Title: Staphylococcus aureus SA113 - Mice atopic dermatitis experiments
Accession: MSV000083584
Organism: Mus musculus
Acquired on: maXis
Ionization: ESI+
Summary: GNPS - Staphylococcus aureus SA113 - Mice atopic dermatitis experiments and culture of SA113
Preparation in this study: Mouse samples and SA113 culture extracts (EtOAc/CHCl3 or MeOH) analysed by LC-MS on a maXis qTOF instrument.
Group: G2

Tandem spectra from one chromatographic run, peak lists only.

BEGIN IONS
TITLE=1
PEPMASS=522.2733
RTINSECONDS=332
123.1158 6
167.0714 6
191.0162 6
207.1410 5
245.0754 5
273.1467 5
317.1740 6
335.1728 5
337.1020 13
337.2727 100
338.2794 15
350.2679 8
370.1330 5
390.1962 7
431.2715 9
459.1891 5
469.2972 6
487.3266 7
505.2952 5
519.2100 5
519.2952 19
520.2889 10
END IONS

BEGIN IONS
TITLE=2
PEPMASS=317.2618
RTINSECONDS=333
129.0903 25
141.1287 17
149.0612 52
151.1087 19
155.1449 24
162.1057 21
163.1452 20
167.0702 18
181.1205 17
181.1553 19
183.1251 20
201.0907 17
217.1870 16
235.2107 18
239.2090 23
245.2302 49
255.1536 30
260.1909 24
263.2295 24
277.1445 21
281.2473 100
299.2592 48
END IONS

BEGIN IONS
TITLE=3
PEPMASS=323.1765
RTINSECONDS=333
85.0614 25
197.1509 87
207.1392 85
215.1331 55
217.0841 61
219.1368 58
235.1316 66
265.0997 100
267.0658 61
277.1296 72
277.7014 21
279.1668 16
283.2685 90
295.1681 55
296.0249 55
301.0691 55
305.1718 75
305.2665 87
307.2246 69
END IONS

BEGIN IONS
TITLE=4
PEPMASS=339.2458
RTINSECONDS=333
109.0976 8
149.0927 7
179.1427 9
189.1564 8
199.1403 10
204.1034 13
207.1024 10
208.0235 9
209.0763 8
211.0981 7
225.1177 8
231.2113 9
247.2066 8
253.1520 9
275.1971 13
278.1939 7
280.1540 7
316.1772 8
337.1046 61
337.1914 12
337.2347 9
339.2466 100
END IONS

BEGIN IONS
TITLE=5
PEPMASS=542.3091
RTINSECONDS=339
146.9672 6
155.1117 6
172.1019 5
173.0959 5
173.1281 8
184.0713 100
184.1030 6
185.0779 8
217.1036 5
251.1263 6
253.1253 7
260.1738 6
269.1374 8
333.2196 7
337.2763 8
338.1687 9
352.2216 6
383.1948 6
483.2457 20
523.3571 6
539.2503 7
539.3633 8
END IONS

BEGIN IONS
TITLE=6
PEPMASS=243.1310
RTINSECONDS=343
123.1159 3
127.0797 11
160.1200 7
166.1648 5
207.1352 6
208.1787 8
224.1752 5
226.1759 3
234.1432 3
243.1311 100
END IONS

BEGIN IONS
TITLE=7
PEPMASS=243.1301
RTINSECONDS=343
105.0372 10
111.0781 9
115.0547 10
153.0544 6
161.0999 9
183.0991 11
196.1394 5
199.0950 10
199.1368 7
215.0679 5
225.1022 6
243.1330 100
END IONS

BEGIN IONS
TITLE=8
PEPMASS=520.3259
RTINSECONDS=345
86.0961 4
104.0833 4
104.1067 27
109.0998 2
177.0830 2
184.0308 2
184.0720 100
185.0727 8
186.0775 3
245.1455 2
263.2326 2
273.1720 3
276.2026 2
337.2735 4
347.2151 2
443.2497 3
500.3210 2
502.3273 6
503.3223 3
517.2842 3
517.3523 2
518.3188 2
END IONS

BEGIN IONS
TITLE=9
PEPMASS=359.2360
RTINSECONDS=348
97.1006 13
125.0953 13
153.0930 6
167.1113 3
171.1020 11
171.1393 9
175.1034 4
189.1079 14
189.1579 4
199.1319 14
200.1348 4
217.0970 4
217.1421 100
218.1459 6
265.1446 3
313.1890 8
325.2158 4
326.2738 3
341.2440 4
341.2699 8
357.1890 4
359.2408 24
END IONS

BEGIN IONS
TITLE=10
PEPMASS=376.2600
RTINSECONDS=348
97.0876 13
97.1004 14
125.0982 14
155.1068 16
171.1097 13
187.1263 17
189.1165 27
199.1351 14
217.1431 100
218.1447 28
230.0839 12
251.1982 15
253.1838 13
259.2198 21
292.1044 19
295.1848 12
300.2609 16
313.2034 18
329.1624 13
333.1308 15
357.2521 15
359.2425 69
END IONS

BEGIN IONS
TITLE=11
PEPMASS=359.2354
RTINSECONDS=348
79.0505 4
97.1002 7
125.0673 4
125.0985 16
153.0918 6
159.1135 4
171.0956 6
171.1375 9
173.1371 4
189.1099 27
189.1491 7
190.1106 4
199.1297 14
208.1303 4
217.1413 100
218.1448 25
295.1824 4
297.2455 6
306.2915 4
313.2017 9
314.2100 6
341.2463 7
END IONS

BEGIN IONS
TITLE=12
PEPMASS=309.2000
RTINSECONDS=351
101.0571 7
107.0827 6
109.1002 6
111.1057 6
149.1035 9
165.0897 16
177.1230 7
179.0790 5
181.0820 5
189.1086 7
193.1218 57
201.0583 5
217.1911 6
235.1487 7
249.0632 7
249.1046 8
263.1878 6
289.1883 5
290.0405 7
291.1974 100
292.1940 6
307.1464 5
END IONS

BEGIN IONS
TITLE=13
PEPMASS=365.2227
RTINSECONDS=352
127.1095 42
161.1269 64
162.0140 59
185.1248 36
189.1368 46
195.0920 64
197.1134 69
201.1260 50
235.1064 45
238.1951 56
251.1198 79
252.1752 78
280.1664 73
290.2290 45
306.1455 63
319.1703 45
321.2064 44
341.2467 53
348.2522 51
349.2685 38
363.1915 69
363.2467 100
END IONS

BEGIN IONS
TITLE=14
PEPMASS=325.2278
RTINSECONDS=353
97.1023 85
123.0794 58
123.1164 56
163.1122 53
191.0682 56
195.0826 62
215.1796 100
233.1539 73
237.2187 85
267.1358 50
279.0956 98
285.2773 53
291.1072 64
307.2664 95
309.1244 73
309.2066 39
323.1469 89
323.2222 94
END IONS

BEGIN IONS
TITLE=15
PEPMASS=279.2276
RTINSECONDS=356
93.0586 13
95.0833 33
96.0902 11
105.0698 21
109.0670 20
123.1156 16
167.0944 13
179.1118 17
179.1466 15
181.0810 12
181.1170 14
191.1433 12
195.1750 12
206.0815 13
209.1493 13
218.1496 11
223.1756 15
235.1676 13
245.1906 12
261.1307 12
261.2206 11
279.2275 100
END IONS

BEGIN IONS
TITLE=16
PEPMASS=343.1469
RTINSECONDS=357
106.0340 8
129.0906 8
163.0727 100
164.0762 17
179.1343 6
194.1186 10
203.1455 4
237.2313 5
247.1346 6
249.1713 4
284.1054 6
291.1144 8
295.1792 7
313.2362 6
319.1128 4
324.1986 6
325.2321 16
327.2519 4
331.6720 7
341.2187 9
341.2644 5
341.3141 5
END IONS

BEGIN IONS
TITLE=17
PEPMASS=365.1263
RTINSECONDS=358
95.0474 100
123.0415 91
167.1113 54
195.0998 57
208.1778 69
219.0572 90
247.1682 59
265.0702 84
281.1610 60
305.2044 56
309.1219 100
319.0936 73
331.0757 94
341.9804 34
348.2343 66
349.2253 53
363.1937 56
363.2203 54
363.2489 47
363.2682 49
END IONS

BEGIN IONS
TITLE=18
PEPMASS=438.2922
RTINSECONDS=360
95.0744 24
98.9763 22
135.1173 26
183.1231 26
188.1553 21
197.0667 24
198.0542 18
245.1303 20
250.1884 17
259.1670 18
263.1622 34
265.1220 28
266.2861 100
267.1162 24
267.1505 26
267.2898 37
284.2898 29
310.1833 18
345.1362 18
383.1683 22
436.2422 31
436.2799 28
END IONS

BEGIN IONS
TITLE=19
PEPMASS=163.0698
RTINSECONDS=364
105.0335 100
END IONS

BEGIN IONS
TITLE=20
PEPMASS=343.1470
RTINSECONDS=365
105.0316 14
106.0354 5
163.0749 100
164.0773 20
END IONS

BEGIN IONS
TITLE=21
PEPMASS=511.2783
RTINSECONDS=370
83.0806 2
95.0522 1
107.0888 2
153.0944 2
185.1355 1
199.1206 1
232.2269 1
237.1512 1
239.1293 12
273.1681 3
295.1527 5
296.1390 2
297.1612 1
307.2229 1
337.2094 1
355.2945 1
365.1171 1
385.1895 1
445.2845 1
509.3107 3
509.3513 1
511.2852 100
END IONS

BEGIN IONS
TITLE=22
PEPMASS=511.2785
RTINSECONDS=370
119.0803 1
125.1347 1
171.1151 1
175.1175 1
199.1329 2
211.0984 1
225.1151 1
227.1275 1
239.1255 15
255.1802 1
263.0570 1
295.0797 1
295.1449 5
322.1232 1
339.3186 1
365.1345 2
367.2658 2
433.3126 1
465.3160 1
509.2969 3
509.3458 1
511.2861 100
END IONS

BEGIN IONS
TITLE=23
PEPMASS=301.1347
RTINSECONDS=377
97.0925 90
97.1035 89
109.1045 79
169.1268 92
181.1211 95
197.1186 30
258.9619 100
275.6971 21
281.1382 75
281.2114 90
282.2770 67
299.2583 34
END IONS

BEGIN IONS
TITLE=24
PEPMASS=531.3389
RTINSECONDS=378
121.0987 67
127.1097 53
177.1178 65
183.0321 68
183.1021 58
187.0946 53
187.1449 60
201.1167 67
227.1259 100
227.1934 67
237.1838 68
274.1420 68
283.0828 64
289.2090 58
331.1665 71
473.1938 83
494.3810 57
510.3070 75
511.3283 68
513.3542 79
514.3528 55
529.3112 68
END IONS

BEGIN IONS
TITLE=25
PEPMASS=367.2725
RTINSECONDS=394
107.0617 5
151.0786 17
179.0674 18
191.0613 12
197.0776 13
237.2429 6
265.7625 5
277.2239 16
313.2946 9
321.2059 10
321.2344 17
335.1748 5
360.1397 5
365.1236 10
365.1941 14
365.2705 100
END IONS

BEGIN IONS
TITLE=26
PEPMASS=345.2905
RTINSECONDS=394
119.0755 16
125.1326 16
138.0981 24
141.0857 15
141.1307 36
157.1204 24
157.1587 16
163.1187 15
179.1450 27
187.1303 25
191.1508 15
201.1441 15
211.1664 19
221.2288 16
225.1818 17
233.2206 15
245.2244 48
263.2343 42
281.2477 50
299.2587 100
300.2665 15
327.2924 25
END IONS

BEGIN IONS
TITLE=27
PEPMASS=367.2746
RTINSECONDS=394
123.0282 16
125.9949 22
193.1937 30
208.1384 33
221.1140 26
243.1003 13
251.1602 10
270.0875 26
304.8579 14
307.2356 18
311.1850 36
319.8434 8
333.2360 21
351.2422 21
365.1298 19
365.1908 29
365.2659 100
END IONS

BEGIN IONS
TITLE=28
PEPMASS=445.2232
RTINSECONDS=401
113.0954 8
171.0780 6
175.1498 5
179.0640 5
189.0468 5
195.1407 4
213.1129 6
231.0382 11
259.0328 5
259.1228 5
310.2624 5
315.1044 12
322.2487 7
333.1019 9
343.1581 8
344.1829 8
371.1622 6
389.1736 6
393.3487 5
427.3114 5
443.3320 93
445.2295 100
END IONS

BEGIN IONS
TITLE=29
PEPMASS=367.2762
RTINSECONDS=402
81.9728 12
107.0844 12
115.0384 19
117.0668 21
169.0786 10
171.1787 29
193.1513 17
212.1855 11
217.1254 21
221.1499 20
259.2467 13
277.2198 16
279.1598 17
293.7408 7
306.9600 17
319.1894 7
351.2808 15
363.9348 16
365.1347 33
365.2665 100
END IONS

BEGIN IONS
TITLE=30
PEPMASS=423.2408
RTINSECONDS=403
89.0574 4
106.9779 5
127.1079 7
140.0497 5
162.9781 12
180.9878 100
181.9698 5
181.9965 15
182.9950 6
195.0596 6
237.0528 40
255.0654 8
293.1147 34
294.1166 4
311.1265 20
313.1742 6
349.1747 13
363.3161 5
367.1860 24
368.1766 5
421.3059 5
423.2457 18
END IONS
